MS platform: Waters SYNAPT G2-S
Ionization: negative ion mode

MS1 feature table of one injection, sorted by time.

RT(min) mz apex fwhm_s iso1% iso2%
7.37 309.132 2.7e2 7 - -
7.37 444.890 2.3e2 23 - -
7.37 246.920 2.1e2 10 - -
7.39 524.885 4.6e2 26 - -
7.39 330.879 4.0e2 29 - -
7.39 592.872 3.7e2 31 - -
7.39 284.931 3.6e2 11 - -
7.39 596.844 2.9e2 20 - -
7.39 222.961 2.3e2 12 - -
7.40 650.259 6.3e2 9 - -
7.40 172.958 6.2e2 30 - -
7.40 300.903 3.9e2 22 - -
7.40 398.900 3.7e2 18 - -
7.40 185.118 2.6e2 11 - -
7.40 137.024 2.5e2 31 - -
7.40 158.979 2.4e2 22 - -
7.40 160.923 2.1e2 19 - -
7.40 156.894 1.6e2 13 - -
7.42 308.916 4.4e2 17 - -
7.42 428.899 2.7e2 30 - -
7.42 286.603 2.1e2 16 - -
7.42 444.868 2.1e2 9 - -
7.42 372.899 1.8e2 12 - -
7.42 318.951 1.4e2 13 - -
7.44 323.220 4.4e2 28 - -
7.44 184.877 2.9e2 20 - -
7.44 578.866 2.9e2 37 - -
7.44 214.913 2.8e2 28 - -
7.44 352.918 2.7e2 27 - -
7.44 181.976 2.5e2 9 - -
7.44 262.926 2.3e2 25 - -
7.44 396.889 1.9e2 12 - -
7.46 456.898 5.3e2 13 - -
7.46 240.870 2.4e2 24 - -
7.46 420.906 1.6e2 13 - -
7.46 496.884 1.6e2 16 - -
7.47 514.891 6.5e2 18 - -
7.47 582.878 6.3e2 17 - -
7.47 175.960 5.3e2 9 - -
7.47 314.906 4.0e2 29 - -
7.47 352.855 3.3e2 7 - -
7.47 654.842 3.3e2 26 - -
7.47 218.982 2.9e2 28 - -
7.47 118.966 2.6e2 18 - -
7.47 136.937 2.5e2 14 - -
7.47 159.894 2.4e2 20 - -
7.47 440.890 2.0e2 15 - -
7.47 488.891 1.8e2 14 - -
7.49 104.954 4.2e2 8 - -
7.49 89.025 3.6e2 67 - -
7.49 322.893 2.7e2 30 - -
7.49 176.960 1.9e2 10 - -
7.51 256.236 3.9e2 38 - -
7.51 324.137 3.1e2 15 - -
7.51 162.968 2.1e2 33 - -
7.51 337.028 1.9e2 5 - -
7.54 170.944 3.4e2 25 - -
7.54 290.121 3.4e2 8 - -
7.54 246.076 2.6e2 14 - -
7.54 521.908 1.8e2 9 - -
7.55 135.972 3.5e2 10 - -
7.55 604.868 1.7e2 11 - -
7.55 129.977 1.4e2 7 - -
7.57 308.097 5.2e2 25 - -
7.57 249.963 4.6e2 51 - -
7.57 292.925 4.6e2 42 - -
7.57 243.880 3.3e2 26 - -
7.57 160.977 2.4e2 28 - -
7.57 226.877 2.1e2 26 - -
7.59 157.012 5.3e2 15 - -
7.59 586.855 4.1e2 36 - -
7.59 209.081 3.3e2 10 - -
7.59 234.873 2.9e2 12 - -
7.59 158.979 2.5e2 21 - -
7.59 238.580 2.2e2 6 - -
7.59 616.823 1.4e2 12 - -
7.60 656.880 5.0e2 28 - -
7.60 480.276 2.2e2 11 - -
7.62 450.884 5.1e2 13 - -
7.62 466.885 3.8e2 8 - -
7.62 328.902 3.3e2 35 - -
7.62 256.909 2.0e2 12 - -
7.64 308.916 3.1e2 39 - -
7.64 146.939 2.2e2 8 - -
7.64 324.137 2.0e2 22 - -
7.64 520.268 1.9e2 5 - -
7.64 668.213 1.5e2 8 - -
7.64 412.862 1.4e2 7 - -
7.66 293.178 6.1e2 6 - -
7.66 558.243 6.0e2 6 - -
7.66 610.300 4.7e2 7 - -
7.66 281.619 3.6e2 8 - -
7.66 624.233 3.3e2 10 - -
7.66 86.977 3.2e2 12 - -
7.66 178.949 2.5e2 63 - -
7.66 332.879 2.5e2 30 - -
7.66 598.213 2.4e2 7 - -
7.66 196.024 2.0e2 18 - -
7.66 303.005 1.9e2 16 - -
7.66 664.831 1.8e2 12 - -
